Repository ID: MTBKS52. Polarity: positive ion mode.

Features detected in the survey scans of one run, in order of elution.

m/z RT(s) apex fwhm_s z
517.436 1063 2.1e1 5 -
1160.724 1063 1.9e1 3 -
780.884 1063 1.9e1 7 -
1179.785 1063 1.8e1 7 -
656.610 1064 5.0e1 6 -
609.615 1064 5.0e1 10 -
617.566 1064 4.3e1 5 -
242.926 1064 3.3e1 6 -
627.570 1064 3.3e1 4 -
512.515 1064 3.0e1 5 -
532.489 1064 2.6e1 8 -
1414.667 1064 2.5e1 6 -
431.916 1064 2.5e1 4 -
567.889 1064 2.1e1 10 -
718.832 1064 1.6e1 4 -
536.510 1064 4.8e1 12 -
548.519 1064 4.4e1 4 -
242.920 1064 3.0e1 7 -
1058.771 1064 2.8e1 6 -
693.702 1064 2.4e1 5 -
598.826 1064 2.3e1 6 -
1016.788 1064 1.8e1 3 -
522.500 1065 3.8e1 7 -
565.543 1065 3.8e1 13 -
599.527 1065 3.8e1 4 -
215.121 1065 3.8e1 7 -
584.602 1065 3.7e1 2 -
689.684 1065 3.4e1 4 -
546.502 1065 3.2e1 5 -
572.505 1065 2.9e1 5 -
691.692 1065 2.8e1 4 -
932.740 1065 1.9e1 7 -
694.703 1066 4.3e1 4 -
601.546 1066 3.9e1 6 -
577.545 1066 3.8e1 11 -
622.437 1066 3.4e1 4 -
909.772 1066 3.4e1 3 -
539.527 1066 3.3e1 7 -
665.679 1066 3.2e1 4 -
732.731 1066 2.3e1 4 -
